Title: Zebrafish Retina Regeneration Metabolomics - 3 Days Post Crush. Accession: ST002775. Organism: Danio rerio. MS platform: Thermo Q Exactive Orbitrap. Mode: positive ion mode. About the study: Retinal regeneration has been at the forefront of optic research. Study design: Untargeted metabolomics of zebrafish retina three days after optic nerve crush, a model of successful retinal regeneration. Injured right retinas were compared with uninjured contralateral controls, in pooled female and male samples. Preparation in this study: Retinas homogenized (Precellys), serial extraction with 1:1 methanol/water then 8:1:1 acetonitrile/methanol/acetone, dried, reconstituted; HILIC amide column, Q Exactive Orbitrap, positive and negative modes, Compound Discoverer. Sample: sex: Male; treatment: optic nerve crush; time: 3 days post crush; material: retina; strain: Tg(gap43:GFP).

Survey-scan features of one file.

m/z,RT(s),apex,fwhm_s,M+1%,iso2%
157.085,43,6.3e5,7,-,-
164.107,43,6.2e5,3,-,-
133.076,43,5.9e5,9,-,-
327.253,43,5.5e5,6,-,-
128.053,43,5.5e5,7,-,-
125.096,43,5.4e5,15,-,-
183.138,43,5.1e5,7,-,-
177.127,43,5.0e5,14,-,-
149.096,43,4.9e5,16,-,-
316.154,43,4.4e5,6,-,-
199.133,43,4.2e5,16,-,-
350.326,43,3.9e5,6,-,-
309.206,43,3.8e5,20,-,-
288.180,43,3.6e5,7,-,-
105.034,43,2.4e5,7,-,-
454.373,44,2.5e6,3,-,-
228.196,44,2.0e6,8,-,-
328.212,44,2.0e6,4,-,-
279.093,44,1.8e6,4,-,-
135.080,44,1.8e6,5,-,-
174.055,44,1.6e6,4,-,-
153.091,44,1.4e6,14,-,-
468.389,44,1.4e6,4,-,-
277.180,44,1.2e6,6,-,-
137.096,44,1.2e6,10,-,-
295.190,44,1.0e6,5,-,-
97.065,44,1.0e6,13,-,-
101.060,44,1.0e6,9,-,-
123.117,44,8.4e5,12,-,-
101.097,44,7.9e5,7,-,-
237.148,44,7.6e5,10,-,-
95.086,44,6.5e5,12,-,-
311.185,44,6.1e5,4,-,-
185.117,44,5.6e5,6,-,-
221.154,44,5.3e5,22,-,-
127.112,44,4.6e5,15,-,-
325.201,44,4.1e5,9,-,-
281.175,44,4.1e5,9,-,-
157.122,44,3.7e5,16,-,-
143.107,44,3.5e5,21,-,-
129.091,44,3.4e5,17,-,-
83.086,44,3.0e5,7,-,-
341.196,44,2.8e5,8,-,-
183.102,45,2.5e6,5,-,-
290.160,45,2.3e6,4,-,-
440.358,45,2.3e6,3,-,-
224.185,45,1.7e6,4,-,-
158.118,45,1.7e6,3,-,-
102.092,45,1.6e6,5,-,-
131.107,45,1.4e6,7,-,-
227.128,45,1.3e6,7,-,-
121.101,45,1.3e6,9,-,-
141.091,45,1.1e6,12,-,-
189.102,45,1.0e6,3,-,-
109.101,45,9.7e5,16,-,-
139.075,45,9.7e5,13,-,-
111.081,45,9.7e5,8,-,-
171.102,45,8.6e5,12,-,-
201.112,45,7.7e5,7,-,-
109.065,45,7.4e5,10,-,-
181.086,45,7.3e5,8,-,-
99.081,45,7.2e5,7,-,-
165.091,45,7.0e5,10,-,-
264.123,45,6.6e5,4,-,-
512.415,45,6.4e5,4,-,-
213.112,45,6.3e5,13,-,-
127.075,45,5.5e5,14,-,-
145.122,45,5.4e5,6,-,-
257.138,45,4.9e5,5,-,-
285.169,45,4.7e5,9,-,-
197.154,45,4.7e5,9,-,-
223.169,45,4.1e5,13,-,-
133.101,45,2.9e5,13,-,-
252.123,45,2.8e5,4,-,-
116.107,46,2.3e6,4,-,-
169.086,46,2.3e6,8,-,-
115.076,46,1.7e6,18,-,-
300.180,46,1.6e6,5,-,-
484.384,46,1.4e6,3,-,-
155.107,46,1.3e6,12,-,-
212.113,46,1.3e6,7,-,-
304.175,46,1.0e6,5,-,-
195.138,46,9.1e5,10,-,-
210.087,46,9.0e5,4,-,-
274.107,46,7.2e5,4,-,-
193.122,46,6.7e5,10,-,-
336.201,46,6.6e5,5,-,-
241.143,46,6.2e5,13,-,-
283.154,46,5.9e5,7,-,-
295.227,46,5.7e5,12,-,-
169.122,46,5.6e5,10,-,-
172.133,46,5.6e5,5,-,-
243.123,46,5.4e5,10,-,-
269.174,46,5.4e5,14,-,-
270.206,46,5.0e5,5,-,-
272.222,46,4.2e5,7,-,-
297.170,46,4.0e5,10,-,-
399.214,46,4.0e5,10,-,-
147.117,46,2.6e5,6,-,-
392.227,46,2.5e5,8,-,-
288.253,46,2.4e5,8,-,-
128.107,47,3.0e6,4,-,-
216.196,47,1.7e6,3,-,-
166.048,47,1.1e6,4,-,-
139.112,47,9.6e5,10,-,-
528.411,47,8.8e5,3,-,-
348.201,47,7.7e5,6,-,-
313.237,47,6.1e5,7,-,-
195.101,47,5.8e5,14,-,-
209.117,47,5.8e5,14,-,-
225.112,47,5.2e5,8,-,-
364.139,47,5.2e5,5,-,-
235.169,47,4.6e5,18,-,-
331.248,47,4.3e5,4,-,-
264.973,47,4.2e5,7,-,-
130.086,47,3.9e5,15,-,-
221.117,47,3.8e5,8,-,-
301.164,47,3.4e5,10,-,-
235.133,47,3.3e5,10,-,-
265.143,47,3.2e5,6,-,-
137.060,47,3.0e5,10,-,-
114.128,47,2.9e5,15,-,-
111.117,47,2.6e5,16,-,-
175.112,47,2.4e5,12,-,-
140.073,48,2.7e6,5,-,-
182.071,48,2.0e6,5,-,-
124.046,48,1.4e6,5,-,-
193.144,48,1.2e6,4,-,-
391.010,48,7.3e5,4,-,-
223.133,48,6.1e5,15,-,-
227.164,48,4.6e5,10,-,-
191.107,48,3.6e5,15,-,-
327.216,48,3.4e5,12,-,-
233.154,48,3.0e5,12,-,-
118.069,48,2.5e5,16,-,-
70.049,48,2.4e5,7,-,-
209.074,49,1.6e6,3,-,-
126.037,49,6.1e5,4,-,-
410.253,49,4.3e5,5,-,-
144.053,49,4.1e5,6,-,-
157.085,49,3.8e5,9,-,-
333.206,49,3.4e5,6,-,-
196.091,49,3.3e5,5,-,-
322.077,49,2.7e5,10,-,-
273.133,49,2.1e5,8,-,-
197.117,50,1.7e6,14,-,-
215.128,50,1.6e6,4,-,-
252.157,50,1.3e6,3,-,-
123.064,50,1.1e6,5,-,-
232.154,50,9.3e5,4,-,-
335.221,50,5.4e5,7,-,-
198.123,50,5.4e5,7,-,-
187.097,50,4.8e5,15,-,-
151.075,50,4.1e5,14,-,-
165.112,51,1.4e6,5,-,-
122.072,51,1.3e6,4,-,-
228.159,51,1.3e6,3,-,-
238.142,51,6.5e5,6,-,-
316.075,51,5.4e5,4,-,-
185.081,51,4.7e5,15,-,-
210.149,51,3.6e5,3,-,-
323.200,51,3.5e5,9,-,-
121.065,51,1.6e5,9,-,-
167.107,52,9.0e5,16,-,-
140.107,52,6.6e5,4,-,-
107.033,52,5.5e5,4,-,-
248.149,52,3.7e5,7,-,-
148.095,52,3.6e5,16,-,-
239.089,52,3.6e5,5,-,-
198.115,52,2.8e5,5,-,-
167.070,52,2.6e5,15,-,-
253.104,52,2.4e5,6,-,-
206.147,52,2.4e5,8,-,-
221.074,53,2.3e6,7,14,-
170.063,53,1.8e6,4,-,-
152.071,53,7.7e5,9,-,-
417.224,53,6.2e5,6,-,-
205.122,53,4.6e5,13,-,-
140.070,53,4.4e5,14,-,-
267.120,53,3.7e5,5,-,-
116.017,53,3.6e5,12,-,-
225.112,53,3.2e5,4,-,-
163.133,54,2.5e6,4,-,-
172.097,54,3.7e5,7,-,-
138.122,54,3.0e5,10,-,-
107.053,55,2.9e6,4,-,-
245.138,55,9.5e5,3,-,-
138.066,55,6.1e5,4,-,-
233.175,55,2.2e5,9,-,-
186.113,55,1.7e5,8,-,-
188.128,56,2.4e6,5,-,-
132.102,56,1.5e6,6,-,-
203.132,56,1.4e6,5,-,-
359.221,56,1.4e6,6,-,-
156.102,56,1.3e6,5,-,-
234.098,56,1.2e6,8,-,-
341.211,56,9.4e5,3,-,-
142.123,56,9.1e5,5,-,-
226.144,56,8.0e5,3,-,-
357.206,56,7.6e5,6,-,-
193.122,56,5.9e5,7,-,-
239.128,56,5.2e5,8,-,-
230.124,56,4.2e5,3,-,-
377.232,56,2.7e5,8,-,-
251.047,56,2.6e5,8,-,-
175.123,56,2.4e5,10,-,-
281.138,56,2.0e5,8,-,-
123.092,57,2.1e6,4,-,-
360.362,57,1.6e6,3,-,-
226.159,57,4.7e5,6,-,-
328.233,57,3.6e5,7,-,-
134.096,57,2.3e5,4,-,-
125.060,58,2.7e6,4,-,-
177.112,58,1.8e6,3,-,-
332.331,58,1.7e6,4,-,-
270.315,58,1.5e6,4,-,-
146.043,58,1.1e6,4,-,-
242.284,58,1.0e6,5,-,-
102.128,58,9.6e5,6,-,-
148.112,58,8.9e5,4,-,-
288.289,58,8.8e5,8,-,-
304.300,58,8.8e5,3,-,-
103.956,58,8.7e5,14,-,-
158.096,58,5.0e5,6,-,-
162.128,58,4.4e5,5,-,-
178.134,58,3.7e5,6,-,-
327.201,59,3.0e6,3,-,-
334.159,59,2.6e6,5,-,-
146.980,59,2.0e6,5,-,-
168.123,59,1.9e6,4,-,-
178.159,59,1.8e6,5,-,-
129.053,59,1.4e6,6,-,-
204.069,59,1.4e6,4,-,-
279.144,59,1.3e6,4,-,-
356.141,59,1.2e6,5,-,-
125.107,59,9.8e5,10,-,-
900.550,59,9.4e5,4,60,-
323.170,59,8.0e5,4,-,-
236.024,59,7.0e5,4,-,-
121.966,59,6.3e5,7,-,-
173.081,59,4.9e5,7,-,-
156.138,59,4.9e5,13,-,-
328.139,59,3.4e5,4,-,-
88.076,59,3.2e5,16,-,-
224.201,59,3.2e5,9,-,-
304.284,59,3.0e5,8,-,-
176.143,59,2.8e5,4,-,-
184.073,59,2.7e5,9,-,-
432.280,60,2.2e6,4,-,-
195.051,60,1.2e6,4,-,-
297.082,60,3.1e5,6,-,-
476.306,61,1.4e6,4,-,-
178.946,61,3.0e5,14,-,-
217.033,61,2.6e5,5,-,-
83.017,62,6.3e5,13,-,-
139.050,62,4.6e5,8,-,-
121.040,62,2.8e5,8,-,-
277.191,62,2.3e5,6,-,-
256.960,62,2.2e5,6,-,-
158.034,63,2.0e6,4,19,27
127.050,63,9.1e5,6,-,-
120.048,63,8.7e5,16,-,-
101.004,63,7.3e5,6,-,-
460.253,63,5.6e5,5,-,-
226.107,63,4.6e5,4,-,-
79.417,63,3.1e5,8,-,-
87.725,63,2.7e5,12,-,-
90.092,63,2.7e5,19,-,-
344.058,63,2.6e5,18,-,-
309.109,64,6.3e5,8,-,-
87.723,64,4.0e5,5,-,-
789.521,64,3.9e5,7,-,-
330.199,64,3.9e5,9,-,-
132.077,64,2.7e5,8,-,-
301.166,64,2.7e5,6,-,-
267.996,64,2.5e5,5,-,-
289.156,66,1.5e6,4,-,-
210.079,66,4.3e5,8,-,-
105.954,66,3.6e5,12,-,-
126.022,66,2.7e5,9,-,-
87.724,66,2.2e5,12,-,-
142.948,66,2.1e5,25,-,-
122.071,67,1.5e6,5,12,-
789.541,67,2.9e5,12,-,-
349.071,67,2.0e5,8,-,-
287.140,68,1.1e6,29,-,-
322.076,68,2.7e5,9,-,-
78.629,69,2.9e5,14,-,-
177.054,69,2.0e5,18,-,-
107.967,70,6.4e5,29,-,-
222.098,70,3.8e5,7,-,-
138.055,70,3.6e5,6,-,-
261.127,70,2.8e5,10,-,-
147.063,70,1.6e5,12,-,-
124.052,70,1.5e5,12,-,-
303.145,71,5.1e5,14,-,-
330.227,71,2.8e5,8,-,-
287.168,71,2.3e5,32,-,-
87.727,71,2.2e5,14,-,-
110.071,71,1.8e5,5,-,-
287.127,71,1.5e5,16,-,-
287.161,72,1.1e6,17,33,-
287.165,72,3.2e5,21,-,-
349.638,72,1.8e5,21,-,-
122.071,73,2.6e6,5,-,-
309.132,73,1.1e6,15,-,-
87.726,73,2.5e5,19,-,-
299.121,73,2.2e5,13,-,-
251.047,73,2.1e5,20,-,-
81.045,74,2.4e6,15,-,-
81.044,74,8.1e5,14,-,-
71.787,74,6.8e5,31,-,-
214.121,74,4.8e5,21,-,-
388.241,74,2.8e5,26,-,-
349.633,74,2.4e5,24,-,-
78.629,74,1.7e5,19,-,-
72.038,74,1.3e5,18,-,-
178.086,75,4.2e5,13,-,-
228.232,75,3.4e5,10,-,-
87.728,75,1.5e5,21,-,-
299.149,75,1.4e5,16,-,-
122.071,76,2.6e6,10,-,-
87.728,76,2.3e5,6,-,-
110.071,76,2.1e5,8,-,-
150.055,77,2.6e6,7,-,-
287.157,77,2.1e6,21,14,-
196.126,77,2.9e5,13,-,-
173.107,77,2.5e5,30,-,-
287.163,78,4.9e5,23,-,-
416.227,78,3.3e5,23,-,-
233.175,78,2.2e5,16,-,-
321.130,78,2.1e5,24,-,-
789.556,78,2.0e5,17,-,-
183.194,78,1.8e5,18,-,-
198.112,78,1.4e5,10,-,-
178.086,79,4.2e5,20,-,-
287.098,79,2.7e5,16,-,-
138.055,80,5.2e5,29,-,-
197.094,80,2.4e5,10,-,-
310.135,80,2.4e5,13,-,-
285.134,80,2.3e5,20,-,-
232.061,80,1.5e5,24,-,-
182.190,81,1.2e6,42,-,-
287.181,81,2.1e5,14,-,-
141.091,81,1.7e5,20,-,-
183.102,81,1.5e5,27,-,-
348.201,81,1.3e5,59,-,-
236.078,82,2.7e5,27,-,-
197.209,82,1.9e5,41,-,-
284.178,82,1.9e5,22,-,-
164.040,82,1.2e5,10,-,-
122.071,83,1.9e6,5,-,-
282.191,83,3.9e5,27,-,-
289.154,84,4.5e5,10,-,-
287.202,84,2.6e5,15,-,-
327.201,84,1.6e5,25,-,-
430.243,84,1.5e5,6,-,-
285.123,84,1.2e5,19,-,-
108.081,85,1.2e6,9,-,-
228.232,85,7.3e5,24,-,-
406.187,85,3.3e5,23,-,-
789.540,85,2.1e5,7,-,-
273.134,86,1.7e5,19,-,-
286.142,86,1.7e5,8,-,-
134.081,86,1.3e5,21,-,-
330.200,86,1.2e5,12,-,-
322.077,88,2.0e5,58,-,-
122.071,89,1.7e6,8,-,-
108.081,89,1.3e6,8,-,-
79.040,89,2.2e5,8,-,-
358.258,89,1.8e5,23,-,-
86.061,89,1.6e5,24,-,-
116.032,90,1.6e6,20,-,-
81.045,90,1.6e6,16,-,-
250.093,90,5.1e5,24,-,-
149.117,90,3.2e5,27,-,-
113.035,90,2.8e5,26,-,-
317.075,90,1.4e5,26,-,-
282.119,90,1.4e5,6,-,-
317.161,90,1.3e5,17,-,-
124.087,91,1.8e6,22,-,-
295.094,91,8.1e5,26,21,-
169.076,91,4.7e5,19,-,-
197.094,91,1.7e5,25,-,-
266.125,92,3.4e5,19,-,-
388.254,92,2.4e5,23,-,-
301.119,92,1.7e5,42,-,-
298.096,93,2.6e5,20,-,-
222.170,94,1.4e6,12,-,-
168.102,94,4.6e5,72,-,-
287.142,95,1.2e6,9,-,-
123.079,95,5.4e5,10,-,-
110.071,95,1.5e5,6,-,-
178.946,95,1.3e5,22,-,-
195.123,96,9.2e5,35,-,-
138.122,96,2.4e5,55,-,-
245.099,96,1.6e5,25,-,-
90.038,96,1.4e5,12,-,-
226.159,97,1.8e5,105,-,-
128.071,97,1.3e5,37,-,-
